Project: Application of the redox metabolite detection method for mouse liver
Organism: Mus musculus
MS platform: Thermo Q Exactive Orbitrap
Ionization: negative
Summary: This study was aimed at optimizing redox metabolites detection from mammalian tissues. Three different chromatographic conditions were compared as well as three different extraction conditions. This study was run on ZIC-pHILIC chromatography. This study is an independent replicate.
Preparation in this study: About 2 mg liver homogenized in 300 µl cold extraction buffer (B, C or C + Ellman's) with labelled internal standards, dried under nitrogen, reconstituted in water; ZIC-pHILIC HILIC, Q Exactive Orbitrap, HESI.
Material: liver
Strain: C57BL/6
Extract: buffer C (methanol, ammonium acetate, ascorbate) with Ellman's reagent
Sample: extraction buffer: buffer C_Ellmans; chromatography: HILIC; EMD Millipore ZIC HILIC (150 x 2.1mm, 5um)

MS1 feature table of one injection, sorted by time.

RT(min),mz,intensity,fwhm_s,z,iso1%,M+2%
7.94,134.895,2.7e4,15,-,-,-
7.94,266.002,2.6e4,6,-,-,-
7.94,157.051,2.6e4,12,-,-,-
7.96,325.041,3.2e4,9,-,-,-
7.96,321.044,1.9e5,13,-,-,-
7.96,132.868,1.3e5,26,-,-,-
7.96,808.123,1.0e5,17,1,48,-
7.96,228.000,9.2e4,26,-,-,-
7.96,197.808,6.1e4,15,-,-,-
7.96,226.013,5.9e4,18,-,-,-
7.96,303.058,5.6e4,9,-,-,-
7.96,135.024,3.8e4,11,-,-,-
7.96,198.954,3.2e4,12,-,-,-
7.96,125.097,3.0e4,33,-,-,-
7.96,96.985,2.8e4,26,-,-,-
7.99,403.556,2.6e5,15,1,8,-
7.99,309.046,1.5e5,12,-,-,-
7.99,208.986,1.2e5,24,-,-,-
7.99,134.865,9.1e4,24,-,-,-
7.99,195.811,5.7e4,11,-,-,-
7.99,343.052,3.6e4,20,-,-,-
7.99,315.023,3.4e4,9,-,-,-
7.99,166.023,3.3e4,41,-,-,-
7.99,371.066,3.0e4,14,-,-,-
7.99,315.033,2.9e4,19,-,-,-
7.99,114.020,2.8e4,20,-,-,-
7.99,341.019,2.5e4,12,-,-,-
8.01,322.047,2.3e4,17,-,-,-
8.01,364.991,2.7e5,3,-,-,-
8.01,229.987,2.3e5,3,-,-,-
8.01,178.992,2.2e5,6,-,-,-
8.01,260.993,2.1e5,3,-,-,-
8.01,416.948,2.1e5,3,-,-,-
8.01,275.013,1.4e5,4,-,-,-
8.01,96.970,1.4e5,26,-,-,-
8.01,350.976,1.3e5,3,-,-,-
8.01,276.988,1.3e5,5,-,-,-
8.01,277.944,7.9e4,3,-,-,-
8.01,321.985,7.7e4,2,-,-,-
8.01,303.975,7.4e4,3,-,-,-
8.01,222.981,4.4e4,3,-,-,-
8.01,98.967,4.2e4,23,-,-,-
8.01,229.959,3.6e4,7,-,-,-
8.01,234.697,2.9e4,5,-,-,-
8.01,199.805,2.8e4,17,-,-,-
8.01,93.018,2.4e4,11,-,-,-
8.03,317.995,4.9e4,15,-,-,-
8.03,335.017,4.5e4,5,-,-,-
8.04,383.115,2.9e5,15,1,17,-
8.04,192.989,6.9e4,14,-,-,-
8.04,315.057,5.0e4,14,-,-,-
8.04,173.082,3.0e4,21,-,-,-
8.04,194.986,2.7e4,9,-,-,-
8.04,181.992,2.4e4,8,-,-,-
8.04,248.700,2.4e4,9,-,-,-
8.06,327.057,2.6e5,19,1,15,5
8.06,293.049,1.4e5,11,-,-,-
8.06,157.012,8.1e4,18,-,-,-
8.06,309.064,6.3e4,13,-,-,-
8.06,338.973,6.2e4,14,-,-,-
8.06,313.024,3.4e4,6,-,-,-
8.06,323.043,2.9e4,11,-,-,-
8.06,331.029,2.8e4,12,-,-,-
8.06,289.037,2.8e4,15,-,-,-
8.06,238.007,2.6e4,9,-,-,-
8.08,278.057,1.7e5,12,1,9,34
8.08,239.004,8.9e4,17,-,-,-
8.08,334.992,2.3e4,9,-,-,-
8.09,320.998,1.1e5,18,-,-,-
8.09,135.035,6.4e4,15,-,-,-
8.09,213.982,5.9e4,80,-,-,-
8.09,214.996,4.6e4,12,-,-,-
8.09,125.900,4.1e4,9,-,-,-
8.09,205.485,3.6e4,14,-,-,-
8.09,185.969,3.0e4,17,-,-,-
8.09,185.965,2.8e4,26,-,-,-
8.11,115.004,2.0e5,12,-,-,-
8.11,281.051,1.8e5,12,-,-,-
8.11,250.980,8.6e4,11,-,-,-
8.11,411.978,7.6e4,15,-,-,-
8.11,167.987,7.0e4,20,-,-,-
8.11,318.987,4.4e4,15,-,-,-
8.11,247.994,4.2e4,12,-,-,-
8.11,170.028,4.0e4,60,-,-,-
8.11,113.061,3.7e4,32,-,-,-
8.11,145.020,3.6e4,14,-,-,-
8.11,364.978,3.5e4,15,-,-,-
8.11,316.982,3.4e4,18,-,-,-
8.11,229.997,3.2e4,18,-,-,-
8.11,568.941,2.7e4,15,-,-,-
8.14,138.020,2.6e5,24,-,-,-
8.14,426.938,2.4e5,3,-,-,-
8.14,229.987,2.2e5,3,-,-,-
8.14,111.009,2.1e5,5,-,-,-
8.14,260.993,1.6e5,3,-,-,-
8.14,416.948,1.5e5,3,1,16,-
8.14,350.976,1.5e5,3,-,-,-
8.14,364.991,1.4e5,3,-,-,-
8.14,123.902,1.3e5,54,-,-,-
8.14,273.959,9.7e4,17,1,20,-
8.14,276.987,9.6e4,5,-,-,-
8.14,321.985,7.0e4,3,-,-,-
8.14,303.975,6.9e4,3,-,-,-
8.14,309.916,5.9e4,21,-,-,-
8.14,147.018,5.8e4,21,-,-,-
8.14,586.994,5.3e4,8,-,-,-
8.14,362.994,5.0e4,5,-,-,-
8.14,275.013,4.5e4,3,-,-,-
8.14,398.957,3.1e4,8,-,-,-
8.14,287.039,3.0e4,14,-,-,-
8.14,428.933,2.9e4,8,-,-,-
8.14,261.980,2.7e4,8,-,-,-
8.14,343.967,2.6e4,9,-,-,-
8.16,334.059,3.5e4,11,-,-,-
8.17,103.004,3.2e5,14,-,-,-
8.17,235.170,9.3e4,138,1,18,-
8.17,169.087,4.6e4,62,-,-,-
8.17,204.981,4.5e4,17,-,-,-
8.17,267.025,2.9e4,11,-,-,-
8.17,163.113,2.7e4,38,-,-,-
8.17,93.001,2.6e4,18,-,-,-
8.19,181.985,9.6e4,15,-,-,-
8.19,157.037,7.8e4,18,-,-,-
8.19,363.942,3.2e4,12,-,-,-
8.19,213.143,3.0e4,41,-,-,-
8.19,226.039,2.5e4,9,-,-,-
8.19,227.480,2.3e4,8,-,-,-
8.22,88.004,2.7e5,23,-,-,-
8.22,96.977,1.2e5,9,-,-,-
8.22,337.042,1.2e5,17,1,11,-
8.22,134.047,8.7e4,30,-,-,-
8.22,437.026,8.3e4,9,-,-,-
8.22,86.025,4.6e4,26,-,-,-
8.22,299.880,4.2e4,14,-,-,-
8.22,125.900,4.1e4,9,-,-,-
8.22,198.986,3.5e4,26,-,-,-
8.22,211.134,2.6e4,15,-,-,-
8.23,396.970,1.1e5,8,-,-,-
8.24,295.885,1.9e5,26,1,14,93
8.24,144.006,1.6e5,20,-,-,-
8.24,160.025,1.4e5,21,-,-,-
8.24,285.536,1.4e5,14,2,25,-
8.24,187.098,4.3e4,36,-,-,-
8.24,404.045,3.1e4,16,-,-,-
8.24,125.061,2.9e4,27,-,-,-
8.24,370.063,2.6e4,12,-,-,-
8.24,215.983,2.5e4,17,-,-,-
8.26,336.057,4.0e4,11,-,-,-
8.26,616.088,3.1e4,12,-,-,-
8.27,191.039,1.3e5,21,-,-,-
8.27,130.023,7.7e4,26,-,-,-
8.27,203.989,5.6e4,20,-,-,-
8.27,291.036,5.4e4,12,-,-,-
8.27,594.063,4.6e4,9,-,-,-
8.27,137.025,4.1e4,71,-,-,-
8.27,358.040,3.4e4,13,-,-,-
8.27,131.071,3.1e4,20,-,-,-
8.27,425.569,2.9e4,6,-,-,-
8.27,127.040,2.8e4,30,-,-,-
8.27,294.009,2.6e4,14,-,-,-
8.29,403.061,1.7e5,15,1,13,-
8.29,128.035,1.4e5,15,-,-,-
8.29,154.015,8.6e4,14,-,-,-
8.29,100.040,6.7e4,26,-,-,-
8.29,319.031,5.7e4,17,-,-,-
8.29,212.018,4.8e4,17,-,-,-
8.29,111.045,2.8e4,50,-,-,-
8.32,182.007,1.2e5,17,-,-,-
8.32,243.982,5.7e4,14,-,-,-
8.32,386.035,4.3e4,19,-,-,-
8.32,183.103,3.6e4,36,-,-,-
8.32,192.040,2.9e4,14,-,-,-
8.32,258.921,2.5e4,14,-,-,-
8.32,74.025,2.4e4,12,-,-,-
8.34,458.903,1.3e5,38,-,-,-
8.34,183.968,7.2e4,158,-,-,-
8.34,460.900,7.2e4,37,-,-,-
8.34,122.968,5.7e4,29,-,-,-
8.34,206.950,3.7e4,24,-,-,-
8.34,125.900,3.4e4,18,-,-,-
8.34,187.061,2.7e4,29,-,-,-
8.34,184.968,2.4e4,18,-,-,-
8.34,383.067,2.4e4,11,-,-,-
8.37,426.938,1.8e5,3,-,-,-
8.37,364.991,1.8e5,3,1,12,-
8.37,181.072,1.3e5,17,-,-,-
8.37,416.947,1.1e5,3,-,-,-
8.37,260.992,8.0e4,3,-,-,-
8.37,116.072,7.0e4,21,-,-,-
8.37,335.017,5.8e4,7,-,-,-
8.37,229.987,5.6e4,4,-,-,-
8.37,350.976,5.4e4,3,-,-,-
8.37,275.013,4.6e4,3,-,-,-
8.37,276.988,4.5e4,3,-,-,-
8.37,362.994,4.5e4,3,-,-,-
8.37,198.954,4.4e4,29,-,-,-
8.37,123.009,3.6e4,60,-,-,-
8.37,277.944,3.4e4,5,-,-,-
8.37,222.000,3.4e4,9,-,-,-
8.37,160.062,3.3e4,18,-,-,-
8.37,111.020,3.1e4,17,-,-,-
8.37,305.212,3.1e4,38,-,-,-
8.37,365.022,2.7e4,13,-,-,-
8.37,133.066,2.4e4,14,-,-,-
8.39,111.009,2.9e5,15,-,-,-
8.39,142.999,2.6e5,39,-,-,-
8.39,90.971,1.5e5,151,-,-,-
8.39,382.063,1.2e5,17,-,-,-
8.39,154.015,1.1e5,14,-,-,-
8.39,320.092,1.0e5,13,-,-,-
8.39,96.977,1.0e5,30,-,-,-
8.39,140.978,5.0e4,29,-,-,-
8.39,228.932,4.5e4,18,-,-,-
8.39,222.915,4.0e4,16,-,-,-
8.39,136.004,3.7e4,26,-,-,-
8.39,185.118,3.1e4,60,-,-,-
8.42,99.009,2.3e5,51,-,-,-
8.42,113.024,1.7e5,8,-,-,-
8.42,188.939,6.0e4,20,-,-,-
8.42,114.020,5.9e4,27,-,-,-
8.42,175.044,4.8e4,20,-,-,-
8.42,152.981,4.5e4,33,-,-,-
8.42,305.052,3.8e4,15,-,-,-
8.42,116.929,3.0e4,36,-,-,-
8.42,204.913,2.6e4,29,-,-,-
8.44,83.014,7.5e4,20,-,-,-
8.44,169.014,7.3e4,20,-,-,-
8.44,146.025,5.9e4,217,-,-,-
8.44,194.991,5.7e4,26,-,-,-
8.44,151.003,3.4e4,8,-,-,-
8.47,166.999,4.1e4,20,-,-,-
8.47,376.137,3.8e4,15,-,-,-
8.47,371.020,3.7e4,21,-,-,-
8.47,154.947,3.5e4,39,-,-,-
8.47,167.021,2.5e4,9,-,-,-
8.49,348.057,7.8e4,12,1,18,-
8.49,111.009,3.2e5,6,-,-,-
8.49,347.026,2.4e5,21,-,-,-
8.49,236.005,8.2e4,27,-,-,-
8.49,364.053,5.4e4,18,-,-,-
8.49,159.066,3.6e4,47,-,-,-
8.49,199.991,3.4e4,35,-,-,-
8.49,192.973,3.0e4,11,-,-,-
8.49,212.002,2.9e4,9,-,-,-
8.49,459.906,2.9e4,19,-,-,-
8.49,105.056,2.6e4,24,-,-,-
8.51,426.937,1.3e5,3,-,-,-
8.51,364.991,1.2e5,3,-,-,-
8.51,259.984,6.7e4,3,-,-,-
8.51,260.993,6.1e4,4,-,-,-
8.51,276.987,2.5e4,3,-,-,-
8.52,83.014,9.3e4,8,-,-,-
8.52,168.013,8.1e4,24,-,-,-
8.52,140.988,4.0e4,17,-,-,-
8.52,108.004,3.6e4,48,-,-,-
8.52,201.113,2.8e4,27,-,-,-
8.52,84.991,2.4e4,11,-,-,-
8.54,134.047,5.1e4,23,-,-,-
8.54,144.030,2.4e4,30,-,-,-
8.57,141.980,1.5e5,17,-,-,-
8.57,353.072,1.5e5,18,-,-,-
8.57,112.986,1.3e5,78,-,-,-
8.59,99.009,3.0e5,6,-,-,-
8.59,178.992,9.2e4,6,-,-,-
8.59,124.040,5.7e4,80,-,-,-
8.59,222.982,5.2e4,5,-,-,-
8.59,308.099,4.9e4,14,-,-,-
8.59,415.010,4.8e4,3,-,-,-
8.59,174.013,4.6e4,29,-,-,-
8.59,362.993,4.1e4,6,-,-,-
8.59,239.140,4.0e4,30,-,-,-
8.59,154.087,3.5e4,59,-,-,-
8.59,199.098,3.4e4,50,-,-,-
8.59,275.013,3.4e4,3,-,-,-
8.59,109.041,3.4e4,33,-,-,-
8.59,255.992,3.1e4,8,-,-,-
8.59,298.029,2.6e4,12,-,-,-
8.59,160.062,2.5e4,8,-,-,-
8.62,215.033,3.5e5,18,-,-,-
8.62,364.991,2.4e5,3,1,17,13
8.62,416.948,1.6e5,11,1,16,-
8.62,426.938,1.3e5,3,-,-,-
8.62,323.079,1.1e5,10,1,15,-
8.62,335.017,6.2e4,3,-,-,-
8.62,138.986,6.0e4,11,-,-,-
8.62,260.993,4.7e4,3,-,-,-
8.62,229.987,4.0e4,5,-,-,-
8.62,350.976,3.7e4,5,-,-,-
8.62,343.967,3.6e4,3,-,-,-
8.62,293.051,3.6e4,21,-,-,-
8.62,123.056,3.1e4,69,-,-,-
8.62,485.204,2.9e4,7,-,-,-
8.62,276.987,2.9e4,7,-,-,-
8.62,196.011,2.8e4,14,-,-,-
8.62,218.950,2.5e4,15,-,-,-
8.62,144.002,2.5e4,15,-,-,-
8.62,127.003,2.4e4,6,-,-,-
8.64,217.033,9.6e4,15,-,-,-
8.64,242.052,7.5e4,6,-,-,-
8.64,145.051,6.0e4,18,-,-,-
8.64,103.999,5.1e4,48,-,-,-
8.64,121.041,4.4e4,17,-,-,-
8.64,187.022,3.7e4,9,-,-,-
8.64,116.035,3.0e4,56,-,-,-
8.64,307.084,3.0e4,11,-,-,-
8.64,130.999,3.0e4,17,-,-,-
8.64,151.077,2.9e4,20,-,-,-
8.64,370.100,2.8e4,11,-,-,-
8.64,157.051,2.7e4,17,-,-,-
8.64,320.063,2.6e4,9,-,-,-
8.64,219.969,2.4e4,12,-,-,-
8.64,96.009,2.4e4,30,-,-,-
8.66,387.079,2.0e5,14,1,14,-
8.67,283.030,1.7e5,20,-,-,-
8.67,217.029,6.4e4,18,-,-,-
8.67,133.014,3.6e4,38,-,-,-
8.67,182.010,3.4e4,20,-,-,-
8.67,96.985,3.4e4,29,-,-,-
8.67,255.019,2.6e4,27,-,-,-
8.67,127.040,2.5e4,27,-,-,-
8.69,361.008,4.4e4,16,-,-,-
8.69,177.041,1.4e5,15,-,-,-
8.69,364.991,1.3e5,5,-,-,-
8.69,299.025,7.3e4,14,-,-,-
8.69,149.046,5.8e4,23,-,-,-
8.69,399.095,5.6e4,8,-,-,-
8.69,282.034,4.6e4,17,-,-,-
8.69,350.975,3.5e4,6,-,-,-
8.69,183.103,3.2e4,17,-,-,-
8.69,213.002,3.2e4,18,-,-,-
8.69,461.131,3.1e4,11,-,-,-
8.69,131.071,2.7e4,26,-,-,-
8.69,353.201,2.6e4,9,-,-,-
8.69,84.991,2.4e4,6,-,-,-
8.71,366.110,3.4e5,12,-,-,-
8.71,287.011,7.8e4,12,2,41,-
8.71,405.089,4.5e4,9,-,-,-
8.72,382.104,2.6e5,11,-,-,-
8.72,219.071,1.7e5,14,-,-,-
8.72,118.051,1.6e5,18,-,-,-
8.72,87.045,1.6e5,65,-,-,-
8.72,547.169,1.2e5,11,1,17,-
8.72,195.043,1.2e5,8,-,-,-
8.72,163.073,1.1e5,15,-,-,-
8.72,195.058,1.1e5,12,-,-,-
8.72,141.017,9.6e4,23,-,-,-
8.72,298.115,6.1e4,11,-,-,-
8.72,394.081,5.1e4,8,-,-,-
8.72,463.093,5.0e4,12,-,-,-
8.72,378.086,4.1e4,16,-,-,-
8.72,351.074,4.0e4,8,-,-,-
8.72,328.079,4.0e4,8,-,-,-
8.72,331.092,3.8e4,10,-,-,-
8.72,546.172,3.8e4,7,-,-,-
8.72,99.045,3.7e4,35,-,-,-
8.72,269.014,3.5e4,5,-,-,-
8.72,369.029,3.5e4,11,-,-,-
8.72,112.040,3.5e4,39,-,-,-
8.72,195.066,3.3e4,9,-,-,-
8.72,127.999,3.3e4,27,-,-,-
8.72,310.102,3.3e4,8,-,-,-
8.72,226.039,3.2e4,22,-,-,-
8.72,123.061,2.9e4,11,-,-,-
8.72,322.083,2.9e4,9,-,-,-
8.72,249.171,2.8e4,12,-,-,-
8.72,153.092,2.5e4,11,-,-,-
8.72,181.992,2.5e4,6,-,-,-
8.72,383.986,2.4e4,12,-,-,-
8.74,348.025,9.3e4,14,-,-,-
8.74,397.080,7.8e4,11,1,20,-
8.74,357.068,7.5e4,12,-,-,-
8.74,334.126,4.6e4,8,-,-,-
8.74,401.058,3.2e4,15,-,-,-
8.74,369.085,3.1e4,11,-,-,-
8.74,288.120,3.5e5,12,1,11,-
8.74,383.047,3.1e5,12,1,14,-
8.74,143.035,3.0e5,37,-,-,-
8.74,206.031,1.7e5,35,-,-,-
8.74,352.094,1.4e5,8,-,-,-
8.74,95.014,1.3e5,21,-,-,-
8.74,273.092,9.1e4,21,-,-,-
8.74,359.120,8.8e4,15,-,-,-
8.74,331.555,8.0e4,12,-,-,-
8.74,395.064,7.4e4,11,1,18,-
8.74,125.024,7.1e4,24,-,-,-
8.74,397.018,5.5e4,14,-,-,-
8.74,205.052,5.0e4,20,-,-,-
8.74,309.174,4.9e4,21,-,-,-
8.74,331.051,4.7e4,10,-,-,-
8.74,686.103,4.5e4,7,1,32,-
8.74,127.003,4.0e4,9,-,-,-
8.74,369.019,3.8e4,6,-,-,-
8.74,396.096,3.6e4,11,-,-,-
8.74,159.030,3.6e4,8,-,-,-
8.74,216.036,3.3e4,12,-,-,-
8.74,475.057,3.2e4,4,-,-,-
8.74,445.083,3.2e4,3,-,-,-
8.74,310.078,2.9e4,5,-,-,-
8.74,305.065,2.9e4,10,-,-,-
8.74,545.080,2.8e4,6,-,-,-
